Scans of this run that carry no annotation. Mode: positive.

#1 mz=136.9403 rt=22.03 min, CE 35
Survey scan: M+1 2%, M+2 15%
81.0702;1000, 131.6378;661, 69.4998;625, 58.4364;611, 110.1677;558, 63.4229;543, 85.7294;541, 65.2155;540, 79.0545;530, 93.5951;500

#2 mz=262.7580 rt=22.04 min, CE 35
112.8963;1000, 114.8935;591, 59.0494;139, 149.9943;60, 150.0010;55, 149.9662;46, 57.0701;45, 157.8754;44, 65.9301;42, 98.9693;41

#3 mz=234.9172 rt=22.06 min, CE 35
136.9408;1000, 101.0599;986, 59.0493;428, 60.9312;227

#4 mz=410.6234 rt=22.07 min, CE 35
112.8962;1000, 114.8933;208, 262.7591;101, 236.2211;73, 260.7622;70, 321.0158;66, 92.8682;66, 355.8105;60

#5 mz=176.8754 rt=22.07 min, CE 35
176.8757;1000, 135.9406;492, 142.0726;429, 155.8861;426, 80.0523;408

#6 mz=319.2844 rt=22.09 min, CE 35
112.8963;1000, 94.9299;219, 59.0494;118, 113.0597;91, 96.9283;89, 64.9884;83

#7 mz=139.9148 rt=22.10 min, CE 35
69.0337;1000, 75.0598;417, 117.9671;407

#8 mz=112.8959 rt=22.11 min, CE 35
112.8960;1000, 60.3895;236, 75.2622;230, 58.1431;217, 51.8784;211, 53.6942;194

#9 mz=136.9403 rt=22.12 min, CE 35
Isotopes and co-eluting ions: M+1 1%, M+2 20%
81.0701;1000, 92.7237;723, 66.4597;686, 127.2731;680, 65.2674;658, 69.3274;600

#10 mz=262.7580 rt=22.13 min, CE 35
112.8962;1000, 114.8936;468, 60.0528;93, 59.0494;86, 113.1415;48, 78.1033;47, 57.0702;47, 259.1476;46, 244.2780;45

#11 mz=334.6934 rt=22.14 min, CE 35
112.8962;1000, 237.9401;51, 94.1053;51, 218.2416;50, 145.0692;45, 67.0884;43

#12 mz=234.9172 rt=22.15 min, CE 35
136.9405;1000, 101.0601;730, 59.0495;479, 57.0337;353, 130.9774;301, 184.1782;285, 141.0439;282

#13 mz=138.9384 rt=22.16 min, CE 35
69.0337;1000, 106.9480;365, 81.9160;337, 66.0296;320

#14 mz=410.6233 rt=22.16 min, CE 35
112.8963;1000, 114.8936;299, 262.7581;85, 260.7617;71, 402.7061;63, 324.8618;58, 136.9773;57, 92.9202;49

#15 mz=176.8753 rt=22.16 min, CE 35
176.8756;1000, 150.0044;845, 149.9684;838, 149.9977;762, 149.9826;756, 149.9753;660, 97.9208;525

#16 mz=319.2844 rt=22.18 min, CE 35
112.8962;1000, 103.0754;124, 91.0732;111, 59.0494;102, 257.1547;101, 171.8379;100, 78.9845;96, 263.7853;94, 69.9165;90

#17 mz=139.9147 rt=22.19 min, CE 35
68.9970;1000, 118.7705;841, 103.3006;837, 54.2707;833, 60.1140;818, 123.4391;801, 50.6886;770, 54.7806;767, 71.2964;750, 64.5835;732, 57.1444;685, 50.8074;676

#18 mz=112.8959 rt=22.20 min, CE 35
112.8963;1000, 87.2723;246, 71.7907;240, 65.5549;225, 61.7727;208, 55.7436;204, 78.0858;204, 51.2002;200, 81.6562;199, 50.4230;199, 56.4732;185, 51.7322;173

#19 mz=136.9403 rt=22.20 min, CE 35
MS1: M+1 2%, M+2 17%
131.1371;1000, 124.9415;812, 132.0340;790, 83.9554;728, 109.0108;685

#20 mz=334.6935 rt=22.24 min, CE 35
112.8962;1000, 52.9961;50, 271.8235;49, 251.1033;48, 114.1081;47, 216.8292;46, 61.0174;45, 271.9427;44, 54.0597;44, 241.2458;44, 294.3016;44, 186.8289;41, 268.1904;41

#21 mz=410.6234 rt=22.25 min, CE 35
112.8962;1000, 114.8933;263, 262.7584;121, 260.7609;71, 78.0867;71, 125.9129;70, 64.0088;69, 362.7065;66, 128.0827;65, 142.0625;62

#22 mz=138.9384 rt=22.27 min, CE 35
69.0337;1000, 65.8956;308, 56.6013;304, 53.1758;295, 67.4307;282

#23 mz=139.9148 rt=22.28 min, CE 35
79.4266;1000, 128.8849;874, 104.6634;864, 56.5397;823, 58.2857;775

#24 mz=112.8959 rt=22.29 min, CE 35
112.8965;1000, 54.4532;206, 90.5633;201, 57.5296;199, 57.6459;188, 76.4583;187, 54.5574;182, 86.6459;182, 72.5621;182, 87.3606;181

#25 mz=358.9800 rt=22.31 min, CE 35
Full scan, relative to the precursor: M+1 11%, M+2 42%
116.0534;1000, 88.0220;568, 358.9818;482, 229.9737;258, 149.9911;113, 59.9904;112, 150.0052;74, 265.8142;67, 75.9516;67, 149.9981;67, 200.9184;65, 304.7541;64, 191.0068;61, 242.1809;61, 185.8359;60, 57.0478;52

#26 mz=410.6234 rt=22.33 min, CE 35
112.8962;1000, 114.8937;134, 262.7592;75, 251.1267;64, 328.2816;60, 125.9514;57, 396.2025;57, 80.8863;53, 60.0315;52, 75.0622;52

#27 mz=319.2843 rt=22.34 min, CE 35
112.8963;1000, 59.0493;110, 101.8879;105, 118.8502;103, 51.0197;89

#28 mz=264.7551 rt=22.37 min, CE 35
114.8935;1000, 112.8963;781, 57.9506;114, 116.8916;101

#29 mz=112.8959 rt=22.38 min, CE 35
112.8964;1000, 77.2413;222, 53.3816;209, 80.1558;205, 89.4157;202, 58.4894;198, 63.4170;196, 89.9673;195

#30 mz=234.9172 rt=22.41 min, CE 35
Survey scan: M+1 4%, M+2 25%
136.9409;1000, 101.0601;644, 59.0494;284, 120.9254;187

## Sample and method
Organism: Vibrio cholerae
MS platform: Thermo Fusion Orbitrap
Study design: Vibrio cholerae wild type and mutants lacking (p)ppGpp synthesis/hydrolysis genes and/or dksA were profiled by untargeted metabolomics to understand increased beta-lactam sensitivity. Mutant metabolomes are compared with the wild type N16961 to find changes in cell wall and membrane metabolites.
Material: bacterial cells
Strain: N16961 background
Method: hilic pos
This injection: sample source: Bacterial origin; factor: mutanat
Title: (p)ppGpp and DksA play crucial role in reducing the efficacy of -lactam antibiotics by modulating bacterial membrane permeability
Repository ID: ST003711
